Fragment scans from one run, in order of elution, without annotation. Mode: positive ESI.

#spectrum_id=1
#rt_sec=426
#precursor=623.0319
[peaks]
[289.925, 8]
[331.935, 9]
[393.962, 13]
[455.980, 12]
[475.985, 12]
[477.979, 24]
[540.005, 73]
[541.009, 10]
[558.011, 35]
[623.030, 100]

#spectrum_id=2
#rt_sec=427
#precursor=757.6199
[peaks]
[757.620, 100]

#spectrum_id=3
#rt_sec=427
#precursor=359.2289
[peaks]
[135.047, 6]
[209.053, 5]
[235.073, 6]
[359.228, 100]

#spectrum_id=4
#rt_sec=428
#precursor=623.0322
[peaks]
[289.923, 9]
[393.961, 18]
[455.985, 9]
[475.988, 16]
[477.983, 38]
[540.003, 84]
[541.005, 12]
[558.017, 32]
[621.421, 9]
[623.032, 100]

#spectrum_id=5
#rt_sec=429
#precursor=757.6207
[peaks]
[757.620, 100]

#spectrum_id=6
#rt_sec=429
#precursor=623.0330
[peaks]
[351.949, 11]
[393.959, 12]
[455.979, 12]
[475.989, 16]
[477.984, 34]
[540.003, 89]
[541.002, 13]
[558.013, 33]
[621.417, 12]
[623.032, 100]

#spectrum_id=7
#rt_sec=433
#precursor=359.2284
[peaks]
[87.977, 10]
[123.007, 6]
[123.044, 10]
[127.036, 6]
[137.025, 8]
[155.069, 6]
[171.009, 6]
[209.052, 6]
[357.240, 5]
[359.229, 100]

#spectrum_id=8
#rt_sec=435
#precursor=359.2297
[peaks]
[87.977, 7]
[163.043, 4]
[221.094, 3]
[357.141, 6]
[357.240, 4]
[359.229, 100]

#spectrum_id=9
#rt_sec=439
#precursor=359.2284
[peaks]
[87.978, 6]
[197.057, 6]
[255.133, 3]
[303.102, 3]
[317.165, 4]
[357.144, 6]
[357.193, 4]
[357.250, 7]
[359.227, 100]

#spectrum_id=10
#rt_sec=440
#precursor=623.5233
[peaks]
[393.961, 4]
[413.967, 3]
[415.965, 3]
[455.978, 5]
[475.995, 3]
[477.981, 8]
[540.002, 22]
[558.014, 9]
[621.421, 5]
[623.522, 100]

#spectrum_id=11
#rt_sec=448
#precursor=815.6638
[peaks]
[123.004, 1]
[195.074, 1]
[197.053, 2]
[209.052, 1]
[211.066, 1]
[251.067, 1]
[251.108, 1]
[269.114, 1]
[341.142, 1]
[815.663, 100]

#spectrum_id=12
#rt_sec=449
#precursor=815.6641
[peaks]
[153.106, 1]
[195.073, 1]
[221.092, 1]
[237.087, 1]
[255.104, 1]
[267.101, 1]
[307.137, 1]
[323.135, 1]
[441.204, 1]
[815.664, 100]

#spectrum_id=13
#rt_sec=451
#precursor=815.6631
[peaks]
[153.107, 1]
[197.052, 1]
[311.133, 1]
[399.187, 1]
[757.560, 1]
[813.505, 1]
[813.718, 1]
[815.663, 100]

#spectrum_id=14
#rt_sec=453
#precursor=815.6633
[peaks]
[195.075, 1]
[813.694, 1]
[815.662, 100]

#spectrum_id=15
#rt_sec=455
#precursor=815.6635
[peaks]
[123.003, 1]
[815.663, 100]

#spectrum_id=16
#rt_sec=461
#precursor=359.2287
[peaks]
[87.977, 5]
[119.048, 4]
[121.064, 4]
[231.086, 3]
[357.136, 7]
[357.187, 4]
[357.218, 5]
[357.251, 4]
[359.229, 100]

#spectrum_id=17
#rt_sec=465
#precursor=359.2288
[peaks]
[87.978, 8]
[109.063, 5]
[197.051, 5]
[209.057, 10]
[303.151, 4]
[357.249, 9]
[359.229, 100]

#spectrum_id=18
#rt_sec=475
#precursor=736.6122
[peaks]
[236.128, 19]
[253.086, 7]
[323.133, 6]
[381.185, 6]
[456.359, 7]
[474.375, 37]
[480.362, 8]
[498.376, 12]
[551.328, 6]
[736.610, 100]

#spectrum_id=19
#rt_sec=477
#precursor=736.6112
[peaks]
[236.127, 16]
[267.101, 6]
[323.136, 5]
[369.175, 7]
[456.355, 8]
[474.375, 36]
[475.374, 9]
[498.370, 10]
[499.390, 6]
[736.610, 100]

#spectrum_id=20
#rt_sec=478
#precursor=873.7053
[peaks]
[123.003, 2]
[195.074, 2]
[197.054, 3]
[209.050, 2]
[237.083, 2]
[351.163, 2]
[411.154, 2]
[526.227, 1]
[871.444, 1]
[873.704, 100]

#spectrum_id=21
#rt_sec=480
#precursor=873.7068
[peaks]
[123.004, 1]
[181.055, 1]
[197.053, 3]
[209.054, 1]
[211.069, 1]
[215.103, 1]
[397.169, 1]
[523.275, 1]
[870.509, 1]
[873.704, 100]

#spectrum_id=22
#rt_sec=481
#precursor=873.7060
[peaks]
[213.089, 1]
[251.103, 1]
[279.107, 1]
[423.220, 1]
[441.209, 1]
[443.207, 1]
[482.236, 1]
[870.490, 1]
[871.445, 1]
[873.706, 100]

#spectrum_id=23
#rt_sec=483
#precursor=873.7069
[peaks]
[123.008, 1]
[181.058, 1]
[197.048, 1]
[217.079, 1]
[235.108, 1]
[237.087, 1]
[255.105, 1]
[481.263, 1]
[870.482, 1]
[873.706, 100]

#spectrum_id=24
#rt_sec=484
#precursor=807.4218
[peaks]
[163.047, 2]
[219.063, 2]
[442.138, 3]
[443.136, 6]
[631.316, 4]
[632.315, 3]
[719.367, 22]
[720.369, 10]
[721.367, 9]
[807.422, 100]

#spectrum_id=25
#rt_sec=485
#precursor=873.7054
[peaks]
[181.053, 1]
[239.100, 1]
[309.152, 1]
[337.148, 1]
[873.707, 100]

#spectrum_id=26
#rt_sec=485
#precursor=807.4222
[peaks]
[219.064, 3]
[443.136, 5]
[631.311, 6]
[632.317, 2]
[633.311, 3]
[719.370, 24]
[720.370, 13]
[721.363, 7]
[722.372, 3]
[807.422, 100]

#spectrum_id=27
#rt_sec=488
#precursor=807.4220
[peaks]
[144.016, 8]
[181.056, 8]
[237.054, 8]
[311.125, 9]
[345.141, 7]
[443.211, 12]
[719.370, 24]
[720.369, 12]
[721.360, 9]
[807.418, 100]

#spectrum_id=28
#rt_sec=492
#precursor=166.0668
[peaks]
[83.015, 32]
[84.018, 4]
[124.050, 100]
[148.054, 15]

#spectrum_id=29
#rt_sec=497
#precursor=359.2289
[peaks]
[86.998, 4]
[87.978, 4]
[109.025, 3]
[133.065, 3]
[359.228, 100]

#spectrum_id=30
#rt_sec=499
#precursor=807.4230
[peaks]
[123.004, 5]
[179.076, 2]
[197.054, 2]
[219.065, 2]
[365.173, 2]
[443.131, 3]
[719.371, 21]
[720.369, 7]
[721.369, 4]
[807.423, 100]

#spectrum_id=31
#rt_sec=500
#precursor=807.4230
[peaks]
[137.023, 3]
[209.053, 3]
[253.084, 2]
[443.146, 2]
[719.366, 18]
[720.371, 10]
[721.378, 3]
[722.369, 2]
[723.368, 2]
[807.424, 100]

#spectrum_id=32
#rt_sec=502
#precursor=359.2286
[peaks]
[87.978, 15]
[109.061, 4]
[149.059, 4]
[197.053, 4]
[209.056, 3]
[271.093, 4]
[303.114, 5]
[357.252, 5]
[359.230, 100]

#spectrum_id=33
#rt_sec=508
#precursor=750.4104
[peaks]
[709.383, 100]
[710.386, 49]
[711.383, 50]
[712.384, 18]
[750.411, 8]

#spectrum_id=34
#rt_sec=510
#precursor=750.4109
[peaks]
[709.383, 100]
[710.387, 45]
[711.382, 48]
[712.385, 16]
[750.410, 6]

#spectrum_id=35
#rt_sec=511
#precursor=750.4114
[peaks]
[709.383, 100]
[710.387, 44]
[711.383, 49]
[712.385, 18]
[750.413, 5]

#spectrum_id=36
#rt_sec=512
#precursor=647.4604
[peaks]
[123.004, 5]
[147.084, 10]
[181.057, 5]
[197.054, 5]
[291.098, 11]
[329.142, 4]
[347.165, 17]
[441.283, 15]
[645.406, 5]
[647.461, 100]

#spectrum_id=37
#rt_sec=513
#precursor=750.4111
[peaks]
[709.383, 100]
[710.386, 45]
[711.383, 50]
[712.385, 17]
[750.410, 5]

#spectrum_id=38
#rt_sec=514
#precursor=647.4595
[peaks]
[123.004, 11]
[173.047, 7]
[291.101, 8]
[329.148, 10]
[347.167, 30]
[385.216, 9]
[441.287, 15]
[442.284, 9]
[645.349, 9]
[647.462, 100]

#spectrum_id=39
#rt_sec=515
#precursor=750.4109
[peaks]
[709.383, 100]
[710.386, 44]
[711.383, 46]
[712.384, 17]
[750.413, 6]

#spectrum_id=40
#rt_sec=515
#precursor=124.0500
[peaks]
[76.991, 9]
[79.009, 16]
[92.007, 6]
[95.007, 15]
[105.004, 12]
[106.025, 38]
[107.033, 20]
[120.044, 25]
[121.051, 27]
[122.059, 100]

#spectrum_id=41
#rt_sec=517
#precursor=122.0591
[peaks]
[76.993, 5]
[79.009, 14]
[95.008, 4]
[105.005, 5]
[106.025, 22]
[107.031, 23]
[120.044, 9]
[122.059, 100]

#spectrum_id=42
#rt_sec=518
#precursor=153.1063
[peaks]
[96.040, 12]
[98.044, 3]
[123.057, 3]
[124.036, 3]
[125.070, 10]
[153.106, 100]

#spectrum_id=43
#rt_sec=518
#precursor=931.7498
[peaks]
[216.006, 2]
[251.112, 2]
[253.083, 2]
[265.125, 2]
[285.117, 2]
[327.129, 2]
[357.146, 2]
[471.215, 2]
[509.257, 2]
[931.751, 100]

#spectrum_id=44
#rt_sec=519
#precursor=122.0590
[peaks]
[76.992, 6]
[79.007, 18]
[80.005, 3]
[81.025, 3]
[95.007, 4]
[105.004, 10]
[106.025, 17]
[107.033, 22]
[120.043, 11]
[122.059, 100]

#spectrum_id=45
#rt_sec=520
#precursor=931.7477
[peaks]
[117.054, 1]
[267.105, 2]
[293.153, 1]
[433.185, 1]
[463.176, 1]
[473.193, 1]
[758.578, 1]
[851.463, 2]
[931.749, 100]

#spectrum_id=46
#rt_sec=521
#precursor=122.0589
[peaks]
[76.992, 6]
[79.009, 14]
[81.025, 8]
[95.007, 6]
[105.005, 4]
[106.025, 14]
[107.034, 16]
[108.035, 3]
[120.044, 11]
[122.059, 100]

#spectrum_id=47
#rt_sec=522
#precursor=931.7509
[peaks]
[237.089, 2]
[565.128, 6]
[929.727, 1]
[931.750, 100]

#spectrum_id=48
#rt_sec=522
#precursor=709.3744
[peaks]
[142.904, 15]
[164.892, 39]
[331.090, 17]
[565.127, 51]
[566.129, 31]
[567.129, 19]
[589.421, 100]
[590.428, 19]
[591.421, 13]
[709.374, 14]

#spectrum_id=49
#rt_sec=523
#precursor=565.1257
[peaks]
[257.974, 1]
[258.981, 1]
[293.124, 1]
[422.947, 1]
[436.963, 7]
[437.968, 4]
[450.977, 1]
[563.108, 2]
[565.125, 100]

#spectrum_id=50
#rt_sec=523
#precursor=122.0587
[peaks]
[76.993, 4]
[79.008, 15]
[82.024, 3]
[83.016, 3]
[95.008, 6]
[105.004, 15]
[106.024, 34]
[107.033, 19]
[120.042, 19]
[122.059, 100]

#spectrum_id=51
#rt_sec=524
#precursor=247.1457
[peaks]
[80.902, 4]
[83.014, 7]
[104.951, 6]
[107.019, 6]
[124.050, 100]
[125.053, 6]
[148.054, 27]
[149.055, 4]
[164.890, 6]
[165.083, 11]

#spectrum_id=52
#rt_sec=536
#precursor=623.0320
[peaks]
[331.941, 13]
[393.962, 14]
[413.967, 16]
[455.983, 17]
[475.987, 18]
[477.982, 30]
[540.003, 80]
[541.008, 12]
[558.013, 30]
[623.032, 100]

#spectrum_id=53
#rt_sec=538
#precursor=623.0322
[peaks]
[393.962, 16]
[413.967, 11]
[415.963, 14]
[455.981, 13]
[475.988, 16]
[477.984, 28]
[540.003, 81]
[541.009, 11]
[558.016, 32]
[623.033, 100]

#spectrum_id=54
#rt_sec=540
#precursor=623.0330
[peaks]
[331.941, 11]
[393.961, 22]
[415.964, 12]
[455.982, 14]
[475.988, 16]
[477.984, 40]
[540.004, 99]
[541.007, 15]
[558.012, 42]
[623.032, 100]

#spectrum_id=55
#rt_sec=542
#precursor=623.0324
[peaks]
[331.940, 10]
[393.960, 18]
[413.969, 10]
[415.964, 12]
[455.981, 17]
[475.987, 20]
[477.983, 30]
[540.003, 88]
[558.016, 28]
[623.033, 100]

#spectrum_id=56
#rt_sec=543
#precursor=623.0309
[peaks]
[393.961, 21]
[413.969, 15]
[415.963, 12]
[455.984, 17]
[475.987, 20]
[477.984, 32]
[540.003, 99]
[541.007, 12]
[558.015, 27]
[623.032, 100]

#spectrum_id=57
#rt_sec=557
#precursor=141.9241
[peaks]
[70.946, 7]
[72.890, 9]
[96.967, 6]
[111.982, 35]
[112.991, 100]
[116.943, 7]
[121.926, 6]
[126.000, 27]
[131.938, 9]
[134.960, 6]

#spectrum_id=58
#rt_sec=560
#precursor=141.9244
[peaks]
[72.890, 10]
[85.020, 6]
[90.904, 10]
[111.982, 40]
[112.991, 100]
[118.929, 5]
[126.001, 30]

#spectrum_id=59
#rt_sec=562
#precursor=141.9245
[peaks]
[60.936, 7]
[67.886, 5]
[80.003, 7]
[96.966, 11]
[98.987, 4]
[108.918, 6]
[111.982, 42]
[112.991, 100]
[121.980, 4]
[126.001, 26]

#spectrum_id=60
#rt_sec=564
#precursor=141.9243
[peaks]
[72.889, 9]
[96.965, 5]
[101.906, 3]
[106.028, 4]
[111.983, 35]
[112.990, 100]
[116.947, 4]
[119.989, 3]
[126.000, 16]
[131.940, 6]

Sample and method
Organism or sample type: Pseudo-nitzschia multistriata
Mass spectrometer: impact HD
Material: culture supernatant (exometabolome)
Extract: methanol; C18 solid phase extraction
Dataset: Pseudo-nitzschia multistriata
Tags: Pseudo-nitzschia, Natural Products, Endometabolome, Exometabolome
Repository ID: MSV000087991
